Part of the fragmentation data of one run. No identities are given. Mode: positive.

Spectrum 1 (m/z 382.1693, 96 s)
**SHORT [≤ 8 %]** 88.114 102.092 102.124 133.088 146.997 149.987 153.065 206.013 207.023 233.030 234.049 281.164 295.228 347.184 364.205 365.235
**TALL [> 33 %]** 382.169

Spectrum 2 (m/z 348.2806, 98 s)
**SHORT [≤ 8 %]** 99.019 136.122 183.104
**MEDIUM [8–33 %]** 88.116 113.065 174.994 176.989 178.994 252.985 254.993 313.274 331.036 331.169 331.278
**TALL [> 33 %]** 98.984 252.998 331.005 348.279

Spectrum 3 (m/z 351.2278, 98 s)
**SHORT [≤ 8 %]** 83.087 84.082 85.044 88.114 98.990 127.083 128.956 151.099 165.065 197.127 208.075 247.041 267.121 268.157 297.921 309.191
**TALL [> 33 %]** 351.229

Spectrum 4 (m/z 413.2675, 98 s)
**SHORT [≤ 8 %]** 83.090 88.109 88.117 100.114 101.112 101.124 301.137 350.318 352.937 353.207 368.320 396.262
**MEDIUM [8–33 %]** 293.178 330.232
**TALL [> 33 %]** 413.265

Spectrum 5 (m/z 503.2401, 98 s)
**SHORT [≤ 8 %]** 105.068 105.077 119.050 221.152 292.243 293.126 340.287 382.946 406.360 459.144 460.250 486.364
**MEDIUM [8–33 %]** 119.089 249.102 383.179 444.285 459.124
**TALL [> 33 %]** 503.240

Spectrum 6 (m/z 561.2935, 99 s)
**SHORT [≤ 8 %]** 88.115 89.068 98.089 343.206 373.201 404.233 478.305 501.145 501.167 501.191 517.093
**MEDIUM [8–33 %]** 59.064 501.124
**TALL [> 33 %]** 561.300

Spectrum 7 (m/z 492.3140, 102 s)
**SHORT [≤ 8 %]** 88.115 281.168 431.178 457.370
**MEDIUM [8–33 %]** 102.129 251.046 307.108 475.322
**TALL [> 33 %]** 363.170 419.234 475.293 492.317

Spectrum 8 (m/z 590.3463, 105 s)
**SHORT [≤ 8 %]** 427.307 449.312 473.275 484.140 493.407 508.211 528.109 530.193 530.231 532.164 532.348 546.153 573.391 588.501
**MEDIUM [8–33 %]** 88.113 510.436
**TALL [> 33 %]** 590.346

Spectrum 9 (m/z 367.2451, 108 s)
**SHORT [≤ 8 %]** 59.063 88.114 89.120 100.112 202.042 203.064 210.119 223.107 224.128 279.088 279.102 280.172 280.203 284.123 331.962 332.240
**MEDIUM [8–33 %]** 280.096
**TALL [> 33 %]** 367.244

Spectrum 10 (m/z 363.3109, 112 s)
**MEDIUM [8–33 %]** 59.066 195.125 198.974 201.148 202.152 217.928 241.021 242.949 259.040 280.175 280.194 303.208 303.227 345.275
**TALL [> 33 %]** 242.986 251.046 328.258 363.307

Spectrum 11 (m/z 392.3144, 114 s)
**SHORT [≤ 8 %]** 88.115 167.033 168.038 221.175 250.178 279.157 280.163 296.915 331.957 374.290 374.305
**MEDIUM [8–33 %]** 150.027 262.180 271.942 276.191
**TALL [> 33 %]** 149.022 392.310

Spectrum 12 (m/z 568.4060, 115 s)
**SHORT [≤ 8 %]** 492.343
**MEDIUM [8–33 %]** 184.073 568.408
**TALL [> 33 %]** 510.355

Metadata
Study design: Lipidomics of plasma, kidney, sciatic nerve and retina from control (db/m) and diabetic (db/db) mice. The study compares diabetic with control animals within each tissue to look at microvascular complications.
Sample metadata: run type: pooled QC
Study: Metabolomics Workbench ST000672 - GNPS - Diabetic Microvascular Plasma/Tissue Comparison (part II)
Keywords: Metabolomics Workbench, ST000672, MS analysis
